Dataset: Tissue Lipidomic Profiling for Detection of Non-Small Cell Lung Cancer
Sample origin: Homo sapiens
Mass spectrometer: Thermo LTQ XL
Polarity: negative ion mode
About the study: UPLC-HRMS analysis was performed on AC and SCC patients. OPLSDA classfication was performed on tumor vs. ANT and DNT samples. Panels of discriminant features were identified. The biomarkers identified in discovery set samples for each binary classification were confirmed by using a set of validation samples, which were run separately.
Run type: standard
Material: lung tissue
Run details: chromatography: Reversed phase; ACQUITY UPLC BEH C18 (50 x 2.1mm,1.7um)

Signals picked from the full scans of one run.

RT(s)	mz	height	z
606	159.8587	1.7e4	-
606	218.9700	1.3e4	-
608	177.0292	1.9e4	-
608	257.1751	1.9e4	-
608	112.9800	1.7e4	-
608	223.0098	1.5e4	-
608	514.8921	1.5e4	-
609	188.8864	2.2e4	-
609	170.0176	2.1e4	-
609	200.0561	1.8e4	-
609	184.0610	1.6e4	-
610	172.0252	2.3e4	-
610	127.8957	1.6e4	-
610	195.1015	1.2e4	-
611	143.0344	2.1e4	-
611	173.8300	2.0e4	-
611	176.0452	1.7e4	-
611	204.0291	1.1e4	-
612	131.0350	1.9e4	-
612	154.0495	1.6e4	-
612	493.2414	1.4e4	-
612	209.0455	1.3e4	-
614	139.9974	1.5e4	-
614	199.1328	1.2e4	-
614	138.0545	1.1e4	-
615	231.0150	1.9e4	-
615	162.0659	1.8e4	-
615	136.0024	1.7e4	-
615	112.9880	1.5e4	-
615	156.0294	1.4e4	-
615	125.0341	1.4e4	-
615	166.0496	1.4e4	-
615	252.9936	1.3e4	-
615	188.0454	1.2e4	-
616	175.0611	1.3e4	-
617	192.0039	1.5e4	-
617	233.1021	1.3e4	-
618	191.0199	1.9e4	-
618	133.0028	1.3e4	-
618	392.9294	1.3e4	-
618	174.0296	1.3e4	-
620	222.0270	2.1e4	-
620	190.9272	1.7e4	-
620	206.0196	1.6e4	-
620	147.0297	1.4e4	-
620	163.0598	1.1e4	-
620	197.9575	1.1e4	-
621	126.8795	2.2e4	-
621	201.0760	1.9e4	-
621	161.9771	1.6e4	-
621	186.0126	1.5e4	-
621	147.0549	1.4e4	-
621	129.9689	1.2e4	-
621	308.0981	1.2e4	-
621	128.0086	1.1e4	-
621	724.5000	1.0e4	-
621	280.9826	1.0e4	-
621	191.0340	9.6e3	-
622	283.2636	2.0e4	-
622	257.9588	1.5e4	-
622	252.0882	1.4e4	-
622	118.0054	1.1e4	-
623	153.0543	1.9e4	-
623	188.9929	1.8e4	-
623	309.2067	1.7e4	-
623	306.9186	1.4e4	-
623	230.0197	1.4e4	-
623	134.9951	1.3e4	-
623	514.8916	1.2e4	-
624	189.0294	1.6e4	-
624	328.9756	1.3e4	-
624	231.9830	1.2e4	-
624	810.5270	1.1e4	-
624	159.9777	1.0e4	-
625	187.1327	1.7e4	-
625	325.2169	1.3e4	-
625	250.0000	1.2e4	-
625	177.0545	1.2e4	-
627	219.0147	1.5e4	-
627	298.9566	1.4e4	-
627	414.9116	1.3e4	-
628	112.9880	1.7e4	-
628	188.0997	1.5e4	-
629	249.1489	1.8e4	-
629	250.9640	1.6e4	-
629	149.9818	1.6e4	-
629	338.1968	9.4e3	-
630	136.8902	1.9e4	-
630	180.9806	1.2e4	-
631	143.0346	2.4e4	-
631	702.5155	2.0e4	-
631	440.9108	1.9e4	-
631	165.0292	1.5e4	-
631	141.0906	1.4e4	-
631	178.0245	1.2e4	-
631	241.1800	1.1e4	-
633	423.3263	1.9e4	-
633	150.0294	1.5e4	-
633	816.5752	1.5e4	-
633	307.9364	1.3e4	-
633	216.0042	1.2e4	-
633	198.9654	1.2e4	-
634	266.9514	1.4e4	-
634	200.0565	1.2e4	-
634	138.0545	1.2e4	-
635	131.0350	2.4e4	-
635	163.0216	1.7e4	-
635	161.8927	1.7e4	-
635	383.3162	1.6e4	-
635	129.9689	1.5e4	-
635	204.0290	1.5e4	-
635	198.0400	1.5e4	-
635	149.0454	1.2e4	-
635	125.0592	1.2e4	-
636	225.1123	1.8e4	-
636	228.7979	1.5e4	-
636	495.3027	1.2e4	-
636	174.0660	1.1e4	-
636	271.9895	9.8e3	-
636	157.8706	9.5e3	-
636	212.8807	8.6e3	-
637	163.0599	1.6e4	-
637	174.0296	1.5e4	-
637	156.0652	1.3e4	-
637	255.1596	9.6e3	-
639	582.5097	1.6e4	-
639	180.9881	1.4e4	-
639	243.1958	1.2e4	-
640	173.8300	1.8e4	-
640	165.0544	1.6e4	-
640	221.0812	1.4e4	-
640	164.8348	1.4e4	-
640	223.0968	1.4e4	-
640	238.9308	1.2e4	-
640	190.0246	1.1e4	-
641	186.0660	1.3e4	-
641	160.0251	1.2e4	-
642	247.0353	1.6e4	-
642	147.0295	1.4e4	-
643	134.8737	2.0e4	-
643	677.5440	1.6e4	-
643	842.5909	1.2e4	-
645	170.0449	1.8e4	-
645	164.0452	1.7e4	-
645	127.9974	1.2e4	-
645	264.9341	1.0e4	-
646	252.0158	1.7e4	-
646	154.0495	1.6e4	-
646	309.2066	1.6e4	-
646	191.0339	1.2e4	-
646	241.1437	1.2e4	-
647	204.0291	1.3e4	-
647	574.3226	1.2e4	-
647	284.9493	1.0e4	-
648	209.0455	1.8e4	-
648	252.9936	1.6e4	-
648	114.9882	1.5e4	-
648	289.0550	1.3e4	-
649	207.0656	1.8e4	-
649	699.4972	1.7e4	-
649	236.0280	1.7e4	-
649	172.0139	1.5e4	-
649	193.0504	1.3e4	-
649	182.9873	1.3e4	-
649	112.0388	1.3e4	-
649	325.2166	1.2e4	-
650	493.2413	1.4e4	-
650	191.0199	1.3e4	-
650	392.9295	1.2e4	-
650	231.9829	1.1e4	-
650	138.0288	1.1e4	-
650	149.9818	1.1e4	-
652	810.5276	1.6e4	-
652	149.9900	1.3e4	-
652	233.1022	1.3e4	-
652	308.0982	1.2e4	-
652	151.0498	1.0e4	-
652	260.9314	1.0e4	-
652	338.1968	9.9e3	-
653	260.7712	1.9e4	-
653	367.9059	1.8e4	-
653	141.0905	1.5e4	-
653	178.0245	1.5e4	-
653	471.9824	1.5e4	-
653	189.8877	1.3e4	-
653	197.9576	1.1e4	-
654	143.0346	2.2e4	-
654	356.9196	1.6e4	-
654	207.1015	1.6e4	-
654	215.0915	1.3e4	-
654	159.0550	1.1e4	-
654	180.8587	1.1e4	-
655	197.8510	1.8e4	-
655	184.0608	1.8e4	-
655	125.0341	1.7e4	-
655	196.0613	1.6e4	-
655	225.1122	1.6e4	-
655	311.2011	1.4e4	-
655	142.0032	1.3e4	-
656	180.0036	1.9e4	-
